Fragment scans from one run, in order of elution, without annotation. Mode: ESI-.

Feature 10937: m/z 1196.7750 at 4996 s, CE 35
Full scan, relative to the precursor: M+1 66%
389.3712 <24>
763.5717 <27>
800.1671 <38>
884.9484 <100>
1019.6788 <34>
1050.3500 <17>
1143.4902 <55>

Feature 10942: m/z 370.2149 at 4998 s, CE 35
149.0666 <16>
165.1842 <4>
189.2130 <3>
202.0597 <20>
203.1541 <6>
205.1220 <14>
213.1611 <7>
215.1814 <3>
216.1845 <3>
219.1171 <8>
220.1956 <12>
227.1923 <7>
228.1609 <52>
229.2343 <5>
255.2958 <7>
257.1178 <7>
267.2222 <2>
285.1236 <6>
287.2150 <5>
313.2578 <3>
323.2852 <3>
326.3677 <5>
334.0538 <6>
342.3821 <24>
351.3490 <22>
352.2567 <100>
353.3622 <5>
355.1316 <18>

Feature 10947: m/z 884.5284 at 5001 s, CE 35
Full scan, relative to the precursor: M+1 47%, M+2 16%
322.3314 <16>
417.0613 <90>
431.3335 <26>
547.3522 <100>
554.0439 <56>
593.2939 <40>
607.3132 <24>
624.3538 <22>
716.4474 <35>
722.2656 <59>
723.3049 <14>
764.5706 <40>
793.2764 <44>
797.5883 <48>
820.2722 <79>
826.5525 <24>
841.5497 <16>
866.6988 <30>

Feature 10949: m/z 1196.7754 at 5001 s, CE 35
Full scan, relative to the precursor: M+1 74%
862.4279 <22>
876.2715 <100>
988.7030 <44>
1136.3728 <24>
1152.3279 <34>
1170.7260 <47>

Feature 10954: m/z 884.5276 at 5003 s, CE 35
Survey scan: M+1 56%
351.4105 <35>
410.7767 <22>
423.2858 <15>
452.2290 <28>
541.4202 <13>
554.1430 <20>
663.4434 <63>
677.2443 <12>
696.1965 <65>
714.5919 <12>
720.5672 <14>
769.8871 <15>
780.4708 <15>
785.7509 <10>
816.1069 <11>
822.8216 <12>
829.1130 <22>
838.3613 <16>
848.3055 <13>
849.9865 <55>
866.2056 <100>

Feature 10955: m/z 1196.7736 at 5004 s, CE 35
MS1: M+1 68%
414.3481 <32>
652.4846 <100>
837.7742 <48>

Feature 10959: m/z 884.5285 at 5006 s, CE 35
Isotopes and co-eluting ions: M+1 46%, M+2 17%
251.1922 <18>
278.2918 <22>
406.0844 <15>
536.9333 <18>
575.2410 <47>
672.4035 <50>
702.1743 <41>
711.2385 <27>
742.2885 <11>
795.2637 <31>
807.4689 <22>
837.7867 <16>
838.8880 <10>
861.8931 <38>
864.2040 <18>
866.4214 <100>

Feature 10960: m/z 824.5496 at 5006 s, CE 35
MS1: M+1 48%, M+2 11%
764.7477 <21>
765.4438 <100>

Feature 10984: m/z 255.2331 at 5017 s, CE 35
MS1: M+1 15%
155.0079 <5>
168.0188 <7>
169.9541 <19>
196.2020 <14>
209.7567 <13>
211.1551 <8>
213.1944 <6>
228.9148 <6>
237.1962 <33>
238.1471 <100>

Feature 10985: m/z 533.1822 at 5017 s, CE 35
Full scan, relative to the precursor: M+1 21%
161.0632 <2>
178.0748 <2>
193.1243 <100>
242.9796 <4>
339.2105 <15>
393.1677 <3>
431.1411 <5>
445.6524 <4>
470.4294 <4>
472.6926 <4>
487.3874 <3>
488.7936 <4>
489.5652 <11>
491.4881 <7>
492.9301 <2>
495.8513 <5>
506.3102 <3>
515.2509 <16>
516.3297 <7>
517.3242 <3>
523.4606 <3>

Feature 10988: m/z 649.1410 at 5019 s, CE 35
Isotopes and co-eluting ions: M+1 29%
603.3755 <2>
605.1932 <100>
630.8032 <3>
631.6264 <3>

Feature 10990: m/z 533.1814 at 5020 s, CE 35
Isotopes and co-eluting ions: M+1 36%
193.0913 <100>
258.2277 <3>
299.2945 <4>
339.2004 <14>
340.1437 <4>
340.9564 <8>
342.3412 <3>
363.3051 <3>
401.1534 <2>
413.4850 <3>
437.4655 <3>
446.0914 <3>
473.4543 <3>
475.4201 <4>
486.9589 <3>
489.3043 <37>
490.4729 <3>
496.9326 <12>
498.3380 <8>
503.1570 <3>
506.5173 <3>
511.2550 <4>
512.0526 <4>
514.7972 <19>
515.5093 <11>
517.7388 <11>

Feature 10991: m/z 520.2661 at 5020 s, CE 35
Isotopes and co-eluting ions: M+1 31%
375.0591 <2>
452.3293 <100>
474.2791 <3>
475.5275 <3>
501.4394 <7>

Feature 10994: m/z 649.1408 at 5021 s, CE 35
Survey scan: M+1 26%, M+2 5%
605.1556 <100>

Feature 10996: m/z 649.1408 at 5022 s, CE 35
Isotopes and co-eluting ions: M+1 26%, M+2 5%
315.2407 <3>
381.2855 <2>
411.1433 <2>
452.4858 <3>
459.5370 <3>
571.6674 <5>
587.6656 <3>
588.3268 <2>
590.2462 <5>
604.4328 <3>
605.3986 <5>
606.2750 <100>
612.4664 <2>
614.3948 <3>
617.5190 <9>
631.8788 <14>
647.2897 <2>

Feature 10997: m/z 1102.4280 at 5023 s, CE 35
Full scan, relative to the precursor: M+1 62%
605.2013 <100>
771.4690 <2>
795.7303 <3>
809.1627 <2>
811.6179 <5>
891.9918 <2>
1016.2676 <3>
1047.0508 <3>
1084.5310 <5>

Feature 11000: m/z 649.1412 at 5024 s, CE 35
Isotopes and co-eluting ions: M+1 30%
588.2174 <2>
605.2117 <100>
630.9711 <5>

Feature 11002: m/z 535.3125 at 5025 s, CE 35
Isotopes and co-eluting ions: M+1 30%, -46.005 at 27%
253.2724 <62>
403.2178 <3>
489.0439 <100>
489.7812 <4>
498.2858 <3>
499.2925 <5>
517.3981 <10>

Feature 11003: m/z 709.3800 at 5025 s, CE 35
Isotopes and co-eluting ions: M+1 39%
223.1397 <2>
249.2800 <19>
279.3156 <100>
280.2555 <10>
447.1997 <17>
459.2903 <12>
477.2933 <41>
547.4840 <6>
625.1376 <4>
633.7359 <2>
691.2418 <22>

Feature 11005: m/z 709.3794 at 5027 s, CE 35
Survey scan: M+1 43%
223.1403 <3>
241.0242 <3>
249.3074 <20>
253.1318 <6>
277.1758 <7>
278.2110 <7>
279.2997 <100>
447.3190 <10>
459.2328 <16>
477.2551 <52>
547.2244 <4>
564.1461 <2>
662.9575 <4>
688.9310 <3>
691.5076 <19>

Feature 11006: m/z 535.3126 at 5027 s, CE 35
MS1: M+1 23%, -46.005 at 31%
253.2463 <72>
299.9000 <4>
467.3365 <3>
489.1483 <100>
490.5671 <3>
491.7297 <2>
503.3003 <3>
517.1849 <3>

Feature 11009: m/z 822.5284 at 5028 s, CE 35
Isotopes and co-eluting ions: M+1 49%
549.1199 <3>
564.1264 <2>
758.3022 <2>
762.4161 <100>
776.3090 <3>

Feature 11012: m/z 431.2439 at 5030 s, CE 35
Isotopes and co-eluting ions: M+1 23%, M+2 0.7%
144.9876 <100>
163.0580 <4>
285.2908 <8>

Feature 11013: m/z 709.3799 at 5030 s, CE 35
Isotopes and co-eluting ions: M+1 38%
223.1425 <3>
241.0918 <7>
249.1650 <14>
279.2513 <100>
280.2873 <7>
281.1940 <5>
415.2794 <3>
429.2278 <4>
446.7289 <5>
447.3381 <8>
449.3467 <3>
459.1310 <13>
471.3907 <3>
477.2614 <47>
515.2587 <3>
547.2724 <3>
665.7786 <2>
691.4100 <19>

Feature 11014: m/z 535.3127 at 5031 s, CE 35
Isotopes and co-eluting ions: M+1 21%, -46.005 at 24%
253.2924 <43>
343.2390 <3>
344.4272 <2>
446.8179 <2>
461.5095 <3>
473.4854 <2>
489.2136 <100>
491.4406 <9>
498.5652 <3>
499.4484 <3>
507.0687 <2>
517.3347 <6>
526.7520 <3>

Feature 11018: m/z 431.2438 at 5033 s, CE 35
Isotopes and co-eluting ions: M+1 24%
145.0541 <100>
163.0364 <4>
285.2704 <7>
413.3390 <3>

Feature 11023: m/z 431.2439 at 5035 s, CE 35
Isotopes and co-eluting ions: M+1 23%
144.9988 <100>
162.9371 <4>
285.2833 <9>
413.2789 <3>

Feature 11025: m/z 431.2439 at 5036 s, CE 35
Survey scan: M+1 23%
145.0207 <100>
145.9733 <8>
162.9600 <4>
285.2078 <7>

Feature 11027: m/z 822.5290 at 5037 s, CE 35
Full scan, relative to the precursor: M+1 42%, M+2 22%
676.3836 <3>
692.1365 <2>
759.7547 <2>
760.4893 <3>
762.3895 <100>
776.7011 <2>
786.5515 <4>

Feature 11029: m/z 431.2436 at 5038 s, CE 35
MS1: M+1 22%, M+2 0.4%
144.9827 <100>
145.9881 <8>
163.0888 <4>
285.2232 <7>
413.2990 <2>

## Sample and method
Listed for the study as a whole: Petroselinum crispum, blank sample
MS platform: LTQ-FT (Thermo Fisher Scientific)
Sample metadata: organism: Petroselinum crispum; cultivar: Paramount; treatment: greenhouse grown, 34S labeled; tissue: shoot
Study: LC-MS analysis of parsley
